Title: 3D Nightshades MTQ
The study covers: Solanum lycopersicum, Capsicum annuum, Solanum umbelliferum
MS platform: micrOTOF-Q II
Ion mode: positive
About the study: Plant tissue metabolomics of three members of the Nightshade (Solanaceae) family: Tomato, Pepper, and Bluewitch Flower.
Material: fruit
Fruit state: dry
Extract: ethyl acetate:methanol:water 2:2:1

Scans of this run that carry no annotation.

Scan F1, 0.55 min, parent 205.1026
MZ = [118.0665, 146.0618, 144.0818, 143.0734, 132.0822, 142.0655, 115.0555, 130.0647, 170.0620, 119.0695];
i = [1.00, 0.55, 0.34, 0.33, 0.30, 0.20, 0.20, 0.13, 0.12, 0.10];

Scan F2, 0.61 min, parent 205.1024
MZ = [118.0658, 146.0610, 143.0727, 144.0809, 132.0815, 142.0658, 130.0647, 115.0540, 117.0606, 119.0666];
i = [1.00, 0.68, 0.37, 0.35, 0.22, 0.20, 0.17, 0.14, 0.14, 0.08];

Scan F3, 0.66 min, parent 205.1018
MZ = [118.0663, 146.0613, 143.0737, 144.0813, 142.0668, 132.0796, 115.0551, 119.0697, 170.0636, 130.0640];
i = [1.00, 0.64, 0.31, 0.28, 0.23, 0.20, 0.18, 0.14, 0.12, 0.10];

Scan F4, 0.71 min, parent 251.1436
MZ = [163.0409, 135.0440, 145.0304, 117.0345, 123.0463, 164.0446, 236.1361, 151.0359, 137.0501, 195.0743];
i = [1.00, 0.69, 0.42, 0.31, 0.13, 0.13, 0.08, 0.07, 0.07, 0.07];

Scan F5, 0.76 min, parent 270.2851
MZ = [270.2815, 136.0665, 164.0336, 116.0700, 103.0534, 137.0652, 91.0532, 151.0861, 110.0581, 143.0365];
i = [1.00, 0.21, 0.14, 0.12, 0.08, 0.08, 0.08, 0.06, 0.06, 0.04];

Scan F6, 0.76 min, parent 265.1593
MZ = [145.0295, 177.0573, 117.0364, 149.0607, 121.0292, 119.0489, 134.0358, 118.0575, 178.0625, 91.0482];
i = [1.00, 0.66, 0.63, 0.25, 0.14, 0.13, 0.13, 0.10, 0.08, 0.07];

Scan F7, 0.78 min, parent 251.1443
MZ = [163.0408, 135.0443, 145.0292, 117.0335, 164.0427, 151.0426, 89.0385, 136.0506, 146.0348, 107.0482];
i = [1.00, 0.66, 0.49, 0.39, 0.08, 0.07, 0.07, 0.06, 0.05, 0.05];

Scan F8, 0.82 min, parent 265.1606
MZ = [145.0292, 117.0346, 177.0558, 149.0606, 121.0356, 103.0575, 178.0573, 89.0389, 136.0611, 248.1296];
i = [1.00, 0.44, 0.41, 0.23, 0.08, 0.07, 0.07, 0.06, 0.06, 0.05];

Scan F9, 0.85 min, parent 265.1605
MZ = [145.0288, 117.0340, 177.0584, 149.0606, 146.0310, 134.0353, 163.0407, 250.1105, 178.0656, 118.0387];
i = [1.00, 0.67, 0.37, 0.18, 0.08, 0.07, 0.07, 0.06, 0.05, 0.04];

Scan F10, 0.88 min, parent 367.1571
MZ = [146.0601, 188.0726, 332.1187, 144.0810, 229.0985, 130.0666, 118.0636, 303.1379, 183.0937, 314.0978];
i = [1.00, 0.58, 0.48, 0.42, 0.34, 0.29, 0.25, 0.24, 0.20, 0.17];

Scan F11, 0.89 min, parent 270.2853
MZ = [270.2823, 268.1435, 228.2647, 153.0513, 180.0751, 211.0567, 251.1392];
i = [1.00, 0.13, 0.06, 0.06, 0.06, 0.05, 0.05];

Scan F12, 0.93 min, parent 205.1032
MZ = [118.0661, 146.0615, 143.0737, 144.0811, 132.0809, 142.0662, 115.0554, 130.0659, 170.0613, 119.0686];
i = [1.00, 0.69, 0.35, 0.31, 0.31, 0.29, 0.17, 0.16, 0.11, 0.11];

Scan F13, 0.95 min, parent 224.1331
MZ = [121.0299, 222.1518, 165.0559, 207.1247, 162.1274, 160.1143, 105.0693, 103.0517, 166.0585, 151.0400];
i = [1.00, 0.54, 0.51, 0.37, 0.27, 0.26, 0.16, 0.15, 0.14, 0.12];

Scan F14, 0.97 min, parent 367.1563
MZ = [188.0733, 332.1158, 146.0612, 144.0801, 229.1023, 276.1266, 303.1343, 170.0677, 218.0621, 258.1212];
i = [1.00, 0.72, 0.64, 0.29, 0.26, 0.22, 0.20, 0.19, 0.19, 0.17];

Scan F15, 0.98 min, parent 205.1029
MZ = [118.0663, 146.0617, 143.0732, 144.0806, 142.0658, 132.0813, 115.0554, 170.0613, 130.0646, 117.0613];
i = [1.00, 0.62, 0.38, 0.36, 0.25, 0.24, 0.22, 0.13, 0.13, 0.11];

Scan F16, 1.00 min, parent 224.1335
MZ = [222.1529, 121.0285, 165.0557, 207.1288, 162.1304, 163.1306, 160.1136, 179.0346, 105.0708, 103.0522];
i = [1.00, 0.93, 0.41, 0.39, 0.28, 0.28, 0.26, 0.19, 0.17, 0.16];

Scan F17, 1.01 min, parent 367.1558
MZ = [188.0730, 146.0623, 130.0678, 132.0813, 332.1163, 229.0975, 144.0792, 183.0943, 303.1364, 258.1154];
i = [1.00, 0.87, 0.48, 0.47, 0.46, 0.43, 0.42, 0.41, 0.40, 0.36];

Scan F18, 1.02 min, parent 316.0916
MZ = [146.0617, 188.0745, 107.0442, 118.0667, 132.0783, 153.0587, 201.0962, 159.0911, 144.0807, 151.0445];
i = [1.00, 0.60, 0.20, 0.20, 0.16, 0.16, 0.13, 0.12, 0.12, 0.10];

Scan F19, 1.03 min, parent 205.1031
MZ = [118.0659, 146.0612, 144.0811, 143.0735, 132.0808, 115.0547, 142.0672, 130.0651, 170.0625, 119.0686];
i = [1.00, 0.58, 0.35, 0.34, 0.24, 0.23, 0.23, 0.14, 0.12, 0.11];

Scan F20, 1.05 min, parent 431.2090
MZ = [323.1615, 413.1944, 353.1689, 429.2111, 188.0729, 189.0996, 243.1059, 177.0579, 414.1912, 97.0264];
i = [1.00, 0.38, 0.24, 0.21, 0.21, 0.11, 0.11, 0.10, 0.08, 0.08];

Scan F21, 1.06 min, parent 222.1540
MZ = [222.1512, 162.1260, 207.1291, 208.1267, 207.0271, 165.0521, 128.0101, 161.1040, 217.2455];
i = [1.00, 0.49, 0.14, 0.07, 0.05, 0.05, 0.04, 0.04, 0.04];

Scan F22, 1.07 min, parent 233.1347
MZ = [147.0457, 119.0508, 91.0528, 103.0510];
i = [1.00, 0.49, 0.11, 0.04];

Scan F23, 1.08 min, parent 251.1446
MZ = [163.0406, 135.0442, 151.0403, 145.0286, 117.0325, 195.0662, 164.0427, 89.0371, 107.0461, 146.0338];
i = [1.00, 0.78, 0.53, 0.42, 0.38, 0.23, 0.13, 0.07, 0.05, 0.05];

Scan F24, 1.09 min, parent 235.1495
MZ = [147.0446, 119.0497, 91.0531, 148.0511, 120.0560, 132.0826, 118.0657];
i = [1.00, 0.88, 0.14, 0.10, 0.10, 0.08, 0.04];

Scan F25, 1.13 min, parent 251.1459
MZ = [163.0416, 135.0451, 145.0293, 117.0340, 164.0439, 89.0364, 151.0414];
i = [1.00, 0.51, 0.35, 0.28, 0.09, 0.06, 0.05];

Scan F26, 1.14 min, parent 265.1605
MZ = [145.0297, 117.0343, 177.0568, 149.0603, 146.0364, 246.1744, 118.0583];
i = [1.00, 0.46, 0.44, 0.27, 0.07, 0.06, 0.04];

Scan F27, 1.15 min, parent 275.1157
MZ = [275.1118, 118.0597, 146.0591, 217.1082, 113.0610, 132.0736, 136.1187, 219.1099, 117.0585, 130.0758];
i = [1.00, 0.17, 0.14, 0.11, 0.08, 0.08, 0.08, 0.07, 0.05, 0.05];

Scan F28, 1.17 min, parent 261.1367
MZ = [124.1106, 246.1717, 121.0266, 118.0634, 145.0332, 146.0614, 170.0593, 177.0604, 144.0792, 171.0460];
i = [1.00, 0.91, 0.79, 0.70, 0.58, 0.56, 0.49, 0.40, 0.36, 0.30];

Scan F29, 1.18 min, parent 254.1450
MZ = [151.0417, 195.0675, 152.0445, 196.0709];
i = [1.00, 0.70, 0.12, 0.06];

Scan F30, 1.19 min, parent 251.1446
MZ = [151.0409, 163.0407, 195.0666, 135.0447, 145.0287, 117.0349, 164.0433, 89.0362, 146.0307, 136.0452];
i = [1.00, 0.98, 0.69, 0.69, 0.50, 0.31, 0.15, 0.09, 0.08, 0.06];

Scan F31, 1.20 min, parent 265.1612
MZ = [145.0301, 117.0341, 177.0569, 149.0602, 178.0595, 121.0294, 146.0360, 163.0414];
i = [1.00, 0.50, 0.43, 0.24, 0.09, 0.08, 0.06, 0.04];

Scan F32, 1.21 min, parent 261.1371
MZ = [170.0655, 120.0806, 124.1134, 127.0527, 177.0560, 145.0246, 150.0927, 143.0760, 228.1709, 89.0388];
i = [1.00, 0.75, 0.45, 0.38, 0.38, 0.35, 0.26, 0.21, 0.20, 0.19];

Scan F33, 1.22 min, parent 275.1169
MZ = [275.1132, 217.1076, 132.0792, 146.0668, 131.0646, 107.0693, 242.1032, 188.0733, 211.0839];
i = [1.00, 0.15, 0.09, 0.06, 0.05, 0.05, 0.05, 0.05, 0.04];

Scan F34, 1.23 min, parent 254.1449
MZ = [151.0419, 195.0676, 152.0442, 196.0728];
i = [1.00, 0.64, 0.12, 0.04];

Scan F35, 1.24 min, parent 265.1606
MZ = [145.0301, 177.0581, 117.0340, 149.0609, 146.0368, 178.0604, 89.0401];
i = [1.00, 0.49, 0.43, 0.19, 0.08, 0.06, 0.04];

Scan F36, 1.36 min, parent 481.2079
MZ = [319.1538, 277.1321, 320.1561, 302.1261, 284.1177, 177.0567, 278.1359, 259.1219];
i = [1.00, 0.61, 0.21, 0.12, 0.11, 0.09, 0.09, 0.07];

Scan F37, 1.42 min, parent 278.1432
MZ = [278.1418, 151.0408, 110.0985, 91.0539, 140.1080, 221.0833, 93.0686, 146.0635, 117.0393, 152.0454];
i = [1.00, 0.37, 0.21, 0.19, 0.18, 0.18, 0.14, 0.12, 0.10, 0.06];

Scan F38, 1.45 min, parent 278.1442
MZ = [278.1415, 151.0418, 93.0680, 221.0814, 140.1074, 110.0953, 147.0919, 91.0542, 122.0983, 177.0611];
i = [1.00, 0.43, 0.24, 0.20, 0.17, 0.11, 0.10, 0.10, 0.07, 0.06];

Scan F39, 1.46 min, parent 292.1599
MZ = [292.1574, 124.1140, 147.0458, 151.0395, 207.0673, 91.0527, 175.0416, 93.0660, 119.0514, 100.0747];
i = [1.00, 0.48, 0.15, 0.15, 0.14, 0.13, 0.12, 0.06, 0.06, 0.06];

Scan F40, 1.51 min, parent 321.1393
MZ = [319.1378, 261.1340, 321.1393];
i = [1.00, 0.34, 0.05];

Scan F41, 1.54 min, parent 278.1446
MZ = [278.1404, 151.0415, 93.0688, 91.0530, 110.0951, 140.1067, 177.0550, 260.1003, 221.0832, 152.0398];
i = [1.00, 0.56, 0.23, 0.12, 0.11, 0.06, 0.06, 0.06, 0.05, 0.03];

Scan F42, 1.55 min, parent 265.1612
MZ = [145.0298, 177.0572, 117.0341, 149.0606, 146.0327, 178.0603, 134.0359, 89.0361];
i = [1.00, 0.62, 0.43, 0.21, 0.05, 0.05, 0.05, 0.04];

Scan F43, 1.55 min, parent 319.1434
MZ = [277.1315, 319.1444, 302.1233, 259.1252, 231.0767, 261.1329, 284.1168, 317.1595, 132.0786, 233.1366];
i = [1.00, 0.41, 0.28, 0.28, 0.27, 0.26, 0.24, 0.21, 0.18, 0.17];

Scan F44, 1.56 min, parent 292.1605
MZ = [292.1564, 124.1124, 93.0681, 151.0410, 161.1069, 147.0466, 207.0632, 175.0380, 135.0423, 275.1562];
i = [1.00, 0.73, 0.26, 0.26, 0.17, 0.12, 0.10, 0.07, 0.05, 0.05];

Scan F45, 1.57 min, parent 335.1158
MZ = [333.1154, 275.1148, 269.0942, 315.0998, 251.0742, 270.0951, 130.0707, 145.0262, 223.0848, 211.0856];
i = [1.00, 0.23, 0.15, 0.12, 0.11, 0.11, 0.10, 0.09, 0.09, 0.08];

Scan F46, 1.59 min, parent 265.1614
MZ = [145.0305, 177.0574, 117.0342, 149.0607, 146.0324, 178.0607, 134.0370, 123.0446];
i = [1.00, 0.57, 0.44, 0.21, 0.07, 0.05, 0.05, 0.05];

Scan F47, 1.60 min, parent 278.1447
MZ = [278.1413, 151.0413, 93.0692, 91.0528, 110.0960, 152.0434, 221.0873, 276.1238, 117.0342, 177.0576];
i = [1.00, 0.76, 0.29, 0.19, 0.17, 0.06, 0.05, 0.04, 0.04, 0.04];

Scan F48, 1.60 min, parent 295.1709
MZ = [175.0392, 147.0439, 151.0399, 292.1527, 119.0484, 207.0673, 293.1615, 124.1137, 91.0530, 295.1665];
i = [1.00, 0.94, 0.75, 0.68, 0.57, 0.51, 0.48, 0.36, 0.28, 0.25];

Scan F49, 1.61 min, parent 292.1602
MZ = [292.1568, 124.1130, 151.0408, 93.0686, 91.0536, 175.0395, 147.0448, 119.0515, 125.1186, 207.0724];
i = [1.00, 0.54, 0.30, 0.20, 0.16, 0.09, 0.09, 0.08, 0.06, 0.05];

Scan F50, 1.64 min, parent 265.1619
MZ = [145.0295, 177.0570, 117.0345, 149.0608, 146.0331, 135.0439, 178.0605];
i = [1.00, 0.51, 0.37, 0.20, 0.06, 0.05, 0.05];

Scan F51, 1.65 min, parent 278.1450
MZ = [151.0410, 93.0700, 110.0956, 91.0535, 221.0804, 177.0566, 94.0726, 152.0440, 145.0303];
i = [1.00, 0.36, 0.27, 0.24, 0.11, 0.09, 0.07, 0.06, 0.05];

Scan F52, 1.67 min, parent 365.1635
MZ = [136.0621, 365.1604, 363.1639, 204.1264, 305.1589, 205.1272, 137.0645, 177.0563, 148.0611, 309.0970];
i = [1.00, 0.68, 0.67, 0.55, 0.17, 0.10, 0.09, 0.07, 0.05, 0.05];

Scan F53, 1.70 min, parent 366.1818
MZ = [363.1646, 305.1598, 364.1682, 306.1643, 136.0616];
i = [1.00, 0.39, 0.27, 0.07, 0.05];

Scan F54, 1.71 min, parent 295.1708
MZ = [207.0675, 147.0456, 175.0397, 119.0498, 157.0392, 208.0723, 179.0730, 124.1111, 91.0534, 176.0447];
i = [1.00, 0.85, 0.72, 0.51, 0.12, 0.12, 0.12, 0.10, 0.09, 0.09];

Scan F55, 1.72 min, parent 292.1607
MZ = [124.1123, 175.0407, 207.0692, 147.0462, 119.0503, 91.0523, 93.0696, 125.1118, 151.0458, 272.0945];
i = [1.00, 0.48, 0.36, 0.33, 0.31, 0.24, 0.13, 0.11, 0.11, 0.08];

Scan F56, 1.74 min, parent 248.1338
MZ = [121.0285, 93.0685, 91.0525, 110.0965, 122.0330];
i = [1.00, 0.70, 0.46, 0.36, 0.17];

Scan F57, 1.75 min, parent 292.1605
MZ = [124.1134, 93.0672, 151.0384, 91.0518, 125.1148, 247.1475, 137.0576, 109.0907, 275.1311, 219.1423];
i = [1.00, 0.27, 0.24, 0.20, 0.17, 0.13, 0.07, 0.07, 0.06, 0.06];

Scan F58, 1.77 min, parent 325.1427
MZ = [191.0843, 192.0903, 307.1336, 124.1102, 147.0900, 211.1444, 93.0740, 151.0357, 247.0710, 145.0748];
i = [1.00, 0.13, 0.12, 0.11, 0.10, 0.08, 0.08, 0.08, 0.08, 0.07];

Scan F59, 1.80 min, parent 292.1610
MZ = [292.1570, 124.1130, 93.0684, 91.0506, 151.0401, 125.1170, 95.0802, 145.0285, 203.1170, 121.0653];
i = [1.00, 0.44, 0.21, 0.09, 0.07, 0.05, 0.04, 0.03, 0.03, 0.02];

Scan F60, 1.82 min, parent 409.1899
MZ = [409.1844, 407.1872, 349.1828, 268.0819, 124.0411];
i = [1.00, 0.75, 0.17, 0.04, 0.03];

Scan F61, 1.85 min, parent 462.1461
MZ = [177.0575, 145.0291, 124.0406, 151.0413, 321.0972, 137.0618, 117.0349, 278.1399, 178.0606, 149.0633];
i = [1.00, 0.78, 0.39, 0.18, 0.12, 0.11, 0.11, 0.10, 0.09, 0.07];

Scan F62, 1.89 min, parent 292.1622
MZ = [124.1133, 93.0683, 151.0392, 91.0521, 125.1159, 277.1328];
i = [1.00, 0.35, 0.20, 0.13, 0.08, 0.05];

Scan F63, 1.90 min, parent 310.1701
MZ = [251.0938, 175.0394, 207.0673, 252.0989, 147.0462];
i = [1.00, 0.13, 0.12, 0.10, 0.05];

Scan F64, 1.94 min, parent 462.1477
MZ = [177.0574, 145.0293, 124.0403, 321.0981, 178.0606, 117.0345, 146.0320, 125.0426, 149.0603];
i = [1.00, 0.71, 0.55, 0.27, 0.11, 0.10, 0.05, 0.05, 0.05];

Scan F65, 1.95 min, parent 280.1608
MZ = [221.0828, 177.0558, 222.0864, 206.0608, 120.0816, 149.0623, 145.0302, 163.0428, 178.0618];
i = [1.00, 0.49, 0.14, 0.13, 0.09, 0.07, 0.06, 0.04, 0.04];

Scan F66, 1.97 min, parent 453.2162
MZ = [451.2137, 393.2095, 453.2167];
i = [1.00, 0.15, 0.05];

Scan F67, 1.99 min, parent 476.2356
MZ = [221.0821, 222.0854, 177.0576, 417.1559, 145.0282];
i = [1.00, 0.18, 0.12, 0.11, 0.05];

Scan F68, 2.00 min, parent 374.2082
MZ = [109.1007, 356.1860, 135.1159, 99.0799, 133.0980, 123.0835, 371.1701, 119.0869, 95.0485, 193.1588];
i = [1.00, 0.20, 0.14, 0.10, 0.10, 0.09, 0.09, 0.09, 0.08, 0.08];

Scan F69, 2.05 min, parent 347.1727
MZ = [347.1682, 137.0602, 138.0623, 145.0271, 175.0699, 327.0928, 109.1039, 145.1033, 196.0567, 119.0800];
i = [1.00, 0.13, 0.08, 0.06, 0.06, 0.05, 0.05, 0.05, 0.04, 0.04];

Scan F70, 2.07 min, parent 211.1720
MZ = [195.0926, 109.1006, 95.0479, 137.0953, 115.0548, 105.0734, 91.0558, 133.1011, 196.0978, 93.0631];
i = [1.00, 0.40, 0.29, 0.24, 0.16, 0.12, 0.11, 0.09, 0.09, 0.09];

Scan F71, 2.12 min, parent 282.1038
MZ = [225.1134, 137.0617, 152.0830, 135.0782, 120.0772, 91.0547, 145.0319, 107.0873, 226.1269, 105.0669];
i = [1.00, 0.49, 0.34, 0.25, 0.14, 0.13, 0.12, 0.12, 0.10, 0.09];

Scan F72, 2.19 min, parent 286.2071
MZ = [227.1314, 225.1149, 152.0876, 137.0680, 135.0814, 228.1317, 109.0927, 286.2034, 101.0594, 127.0741];
i = [1.00, 0.55, 0.16, 0.15, 0.15, 0.15, 0.14, 0.11, 0.08, 0.08];

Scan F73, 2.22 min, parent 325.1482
MZ = [175.0774, 137.0606, 147.0800, 131.0514, 132.0582, 160.0522, 119.0854, 122.0399, 103.0521, 163.0789];
i = [1.00, 0.66, 0.38, 0.36, 0.34, 0.27, 0.24, 0.18, 0.18, 0.17];

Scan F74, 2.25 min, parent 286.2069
MZ = [227.1312, 137.0969, 101.0583, 127.0764, 228.1364, 109.0927, 99.0424, 113.0593, 165.0942];
i = [1.00, 0.21, 0.12, 0.10, 0.08, 0.07, 0.07, 0.05, 0.04];

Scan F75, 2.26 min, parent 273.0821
MZ = [153.0185, 147.0451, 273.0833, 225.1033, 271.2857, 119.0503, 134.0558, 106.0252, 107.0481, 125.0205];
i = [1.00, 0.44, 0.38, 0.30, 0.18, 0.12, 0.10, 0.10, 0.09, 0.08];

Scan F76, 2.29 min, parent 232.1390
MZ = [232.1356, 93.0678, 105.0322, 110.0953, 91.0528, 106.0374, 94.0731, 92.0552, 111.1015, 132.0592];
i = [1.00, 0.56, 0.41, 0.37, 0.26, 0.07, 0.04, 0.03, 0.03, 0.02];

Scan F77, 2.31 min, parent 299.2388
MZ = [282.2093, 299.2344, 264.2013, 211.1347, 147.1157, 254.1268, 283.2135, 123.1196, 265.2004, 236.2034];
i = [1.00, 0.93, 0.27, 0.20, 0.18, 0.14, 0.14, 0.11, 0.11, 0.10];

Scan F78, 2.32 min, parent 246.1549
MZ = [124.1127, 246.1518, 93.0694, 125.1188, 130.0670, 159.0919, 118.0662, 146.0625, 187.1052, 91.0530];
i = [1.00, 0.99, 0.25, 0.15, 0.12, 0.12, 0.11, 0.09, 0.08, 0.08];

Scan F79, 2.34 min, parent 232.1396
MZ = [93.0688, 105.0329, 110.0961, 91.0530, 111.0979, 94.0706, 106.0372, 92.0553, 122.0658];
i = [1.00, 0.88, 0.56, 0.44, 0.11, 0.09, 0.08, 0.06, 0.06];

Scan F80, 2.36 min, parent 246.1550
MZ = [246.1525, 124.1125, 93.0695, 91.0520, 125.1149, 105.0362];
i = [1.00, 0.86, 0.25, 0.10, 0.06, 0.06];

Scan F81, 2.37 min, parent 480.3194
MZ = [282.2433, 300.2512, 264.2341, 283.2499, 240.2395, 222.2215, 123.1161, 280.2291, 149.1331, 135.1165];
i = [1.00, 0.37, 0.35, 0.23, 0.13, 0.10, 0.09, 0.08, 0.08, 0.07];

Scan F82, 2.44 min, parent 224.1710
MZ = [124.1120, 93.0670, 224.1671, 140.1101, 91.0523, 125.1174, 92.0582, 122.0708, 95.0786, 96.0760];
i = [1.00, 0.75, 0.29, 0.24, 0.22, 0.14, 0.12, 0.10, 0.10, 0.09];

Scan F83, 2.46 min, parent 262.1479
MZ = [262.1452, 140.1059, 124.1125, 141.1092, 224.2294, 93.0700, 95.0795, 110.0981, 91.0513, 96.0809];
i = [1.00, 0.47, 0.12, 0.10, 0.08, 0.08, 0.06, 0.05, 0.05, 0.04];

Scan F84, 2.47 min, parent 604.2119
MZ = [288.1465, 317.0665, 318.0736, 289.1507, 270.1348, 144.1018];
i = [1.00, 0.93, 0.19, 0.15, 0.09, 0.08];

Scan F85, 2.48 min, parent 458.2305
MZ = [381.1326, 288.1465, 399.1436, 369.1337, 382.1362, 144.1023, 306.1546, 440.2634, 400.1508, 162.0681];
i = [1.00, 0.74, 0.36, 0.33, 0.28, 0.21, 0.13, 0.09, 0.09, 0.08];

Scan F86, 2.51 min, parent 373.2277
MZ = [135.1172, 109.0992, 193.1608, 137.0915, 107.0844, 175.1472, 123.0850, 105.0667, 211.1710, 194.1608];
i = [1.00, 0.96, 0.85, 0.49, 0.30, 0.26, 0.22, 0.19, 0.19, 0.19];

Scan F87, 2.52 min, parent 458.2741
MZ = [381.1327, 399.1421, 382.1364, 369.1304, 458.2794, 400.1490, 288.1475, 366.1074, 370.1383, 294.0912];
i = [1.00, 0.28, 0.27, 0.20, 0.17, 0.08, 0.07, 0.06, 0.06, 0.06];

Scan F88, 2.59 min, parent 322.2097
MZ = [124.1133, 93.0673, 125.1123, 129.0647, 91.0524];
i = [1.00, 0.24, 0.14, 0.11, 0.08];

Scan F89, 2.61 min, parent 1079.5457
MZ = [289.2187, 271.2080, 253.1988, 290.2207, 451.2650, 161.1334, 145.0509, 272.2132, 97.0258, 127.0394];
i = [1.00, 0.28, 0.16, 0.12, 0.11, 0.07, 0.07, 0.07, 0.06, 0.05];

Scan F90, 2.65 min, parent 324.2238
MZ = [124.1122, 93.0683, 91.0541, 125.1140, 322.2057, 140.1053, 137.0623, 175.0757, 95.0670, 127.0376];
i = [1.00, 0.42, 0.15, 0.13, 0.09, 0.09, 0.08, 0.08, 0.07, 0.07];

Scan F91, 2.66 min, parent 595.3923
MZ = [289.2183, 161.1325, 290.2249, 301.0743, 325.2221, 324.2117, 115.0757, 97.0285, 177.0594, 317.0721];
i = [1.00, 0.28, 0.23, 0.18, 0.15, 0.14, 0.12, 0.10, 0.10, 0.09];

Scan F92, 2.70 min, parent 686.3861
MZ = [642.3848, 686.3759, 113.0601, 643.3907, 361.2391, 422.3284, 600.3762, 104.1065, 343.2305, 644.3948];
i = [1.00, 0.92, 0.67, 0.30, 0.15, 0.14, 0.12, 0.12, 0.08, 0.08];

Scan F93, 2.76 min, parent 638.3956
MZ = [306.1567, 304.1400, 144.1026, 292.1399, 286.0934, 288.1482, 280.2268, 307.1611, 268.0839, 124.1144];
i = [1.00, 0.34, 0.32, 0.20, 0.16, 0.16, 0.14, 0.10, 0.09, 0.09];

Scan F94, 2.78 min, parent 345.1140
MZ = [309.0870, 137.0608, 327.0961, 291.0754, 299.1101, 281.0966, 175.0788, 263.0868, 195.0560, 235.0894];
i = [1.00, 0.63, 0.40, 0.37, 0.34, 0.29, 0.19, 0.19, 0.16, 0.15];

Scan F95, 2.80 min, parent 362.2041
MZ = [224.1660, 122.0968, 121.0284, 91.0541, 225.1667, 260.1378, 140.1096, 278.1498, 135.0796, 148.1192];
i = [1.00, 0.64, 0.44, 0.32, 0.11, 0.09, 0.08, 0.06, 0.05, 0.04];

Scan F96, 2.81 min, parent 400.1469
MZ = [165.0191, 285.0788, 116.0715, 123.0063, 183.0290, 166.0195, 286.0807, 119.0838, 386.2448, 243.2056];
i = [1.00, 0.47, 0.15, 0.10, 0.10, 0.09, 0.08, 0.06, 0.04, 0.04];

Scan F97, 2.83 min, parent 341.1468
MZ = [137.0612, 251.1098, 219.0829, 191.0859, 231.0840, 259.0758, 122.0365, 248.0880, 175.0777, 203.0871];
i = [1.00, 0.99, 0.49, 0.31, 0.30, 0.26, 0.24, 0.23, 0.22, 0.22];

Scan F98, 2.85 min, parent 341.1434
MZ = [137.0606, 251.1098, 279.1038, 219.0839, 291.1022, 248.0875, 231.0848, 277.0861, 263.1077, 220.0845];
i = [1.00, 0.90, 0.35, 0.35, 0.33, 0.29, 0.26, 0.23, 0.21, 0.21];

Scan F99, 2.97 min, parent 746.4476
MZ = [345.2422, 113.0600, 255.2127, 406.3284, 256.2170, 277.1829, 436.2846, 347.2570, 104.1027, 317.0676];
i = [1.00, 0.62, 0.56, 0.31, 0.29, 0.23, 0.15, 0.13, 0.13, 0.13];

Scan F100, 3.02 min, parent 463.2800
MZ = [266.2500, 224.2401, 255.2099, 284.2576, 283.2076, 267.2557, 119.0873, 227.1512, 133.1013, 225.2466];
i = [1.00, 0.39, 0.20, 0.16, 0.15, 0.15, 0.10, 0.09, 0.09, 0.08];

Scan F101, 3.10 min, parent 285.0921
MZ = [195.0571, 213.0675, 239.0854, 257.0949, 193.0779, 267.0790, 196.0601, 169.0762, 211.0842, 221.0747];
i = [1.00, 0.37, 0.15, 0.15, 0.10, 0.09, 0.08, 0.07, 0.07, 0.06];

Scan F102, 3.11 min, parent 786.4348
MZ = [468.2075, 466.1922, 469.2108, 144.1034, 306.1563, 450.1993, 246.1335, 121.1015, 304.1390, 470.2123];
i = [1.00, 0.24, 0.24, 0.22, 0.21, 0.19, 0.08, 0.07, 0.07, 0.06];

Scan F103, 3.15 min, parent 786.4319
MZ = [468.2069, 460.3424, 466.1932, 450.1995, 254.2518, 786.4268, 469.2083, 124.1129, 306.1581, 144.1033];
i = [1.00, 0.25, 0.23, 0.23, 0.22, 0.21, 0.21, 0.20, 0.19, 0.18];

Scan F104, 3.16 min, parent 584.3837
MZ = [584.3750, 345.2448, 113.0604, 347.2607, 346.2487, 277.1788, 107.0877, 119.0850, 142.0578, 105.0736];
i = [1.00, 0.44, 0.23, 0.18, 0.14, 0.13, 0.08, 0.07, 0.07, 0.07];

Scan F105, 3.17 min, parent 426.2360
MZ = [423.2428, 424.3242, 345.2392, 423.3369, 124.0406, 422.3181, 268.0843, 113.0601, 225.1276, 250.0728];
i = [1.00, 0.98, 0.95, 0.93, 0.81, 0.81, 0.80, 0.75, 0.68, 0.67];

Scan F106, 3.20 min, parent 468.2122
MZ = [468.2070, 450.1952, 451.1988, 288.1506, 144.1027, 432.1870, 266.2498, 267.2602, 270.1299, 306.1560];
i = [1.00, 0.32, 0.10, 0.10, 0.09, 0.07, 0.05, 0.05, 0.05, 0.04];

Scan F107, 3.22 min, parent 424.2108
MZ = [146.0603, 300.1285, 309.1248, 147.0658, 136.0778, 421.2105, 380.1897, 331.1597, 162.0571, 145.0286];
i = [1.00, 0.49, 0.43, 0.34, 0.33, 0.28, 0.27, 0.27, 0.26, 0.25];

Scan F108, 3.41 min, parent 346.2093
MZ = [346.2045, 224.1680, 122.0969, 105.0337, 91.0530, 244.1370, 225.1704, 262.1456, 94.0658, 175.0765];
i = [1.00, 0.42, 0.41, 0.17, 0.13, 0.06, 0.06, 0.05, 0.04, 0.03];

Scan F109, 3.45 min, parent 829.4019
MZ = [250.1578, 310.1924, 251.1603, 338.1872, 137.0709, 312.2079, 339.1885, 225.1044];
i = [1.00, 0.17, 0.16, 0.15, 0.06, 0.06, 0.04, 0.04];

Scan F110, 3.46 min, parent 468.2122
MZ = [468.2077, 450.1978, 432.1876, 451.2043, 144.1033, 288.1500, 270.1348, 107.0887, 466.2475, 289.1586];
i = [1.00, 0.31, 0.15, 0.11, 0.10, 0.06, 0.05, 0.04, 0.04, 0.04];

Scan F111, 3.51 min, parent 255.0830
MZ = [181.0781, 227.0825, 209.0728, 154.0683, 228.0867, 182.0743, 210.0780, 237.0698];
i = [1.00, 0.78, 0.78, 0.15, 0.15, 0.13, 0.10, 0.07];

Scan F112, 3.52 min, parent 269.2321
MZ = [131.0879, 119.0864, 107.0852, 110.1048, 143.0926, 105.0689, 121.0970, 146.1017, 184.1191, 157.1040];
i = [1.00, 0.55, 0.54, 0.43, 0.40, 0.38, 0.29, 0.29, 0.29, 0.28];

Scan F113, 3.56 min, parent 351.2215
MZ = [175.0403, 207.0732, 234.1249, 335.2234, 147.0428, 349.1805, 176.0433];
i = [1.00, 0.74, 0.62, 0.60, 0.45, 0.43, 0.38];

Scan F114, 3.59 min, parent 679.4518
MZ = [351.2160, 353.2304, 352.2149, 349.2030, 127.0407, 133.1006, 177.0576, 207.0623, 119.0832, 334.2043];
i = [1.00, 0.34, 0.25, 0.10, 0.06, 0.05, 0.05, 0.05, 0.05, 0.05];

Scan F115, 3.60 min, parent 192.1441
MZ = [119.0491, 91.0531, 120.0558, 118.0654, 100.0760, 192.1416, 109.0627];
i = [1.00, 0.49, 0.11, 0.07, 0.06, 0.06, 0.05];

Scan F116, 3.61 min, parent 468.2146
MZ = [450.2000, 337.2529, 144.1029, 412.2852, 451.1979, 306.1615, 432.1891, 319.2431, 209.1347, 288.1468];
i = [1.00, 0.67, 0.35, 0.32, 0.30, 0.28, 0.22, 0.22, 0.22, 0.18];

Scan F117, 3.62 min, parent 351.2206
MZ = [233.1921, 234.1962, 217.1575, 207.0686, 116.0693, 175.0391];
i = [1.00, 0.23, 0.13, 0.13, 0.12, 0.08];

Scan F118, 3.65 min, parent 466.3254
MZ = [412.2846, 337.2542, 319.2429, 413.2904, 338.2554, 227.1516, 209.1343, 450.2032, 320.2466, 199.1500];
i = [1.00, 0.84, 0.35, 0.31, 0.22, 0.13, 0.12, 0.11, 0.10, 0.10];
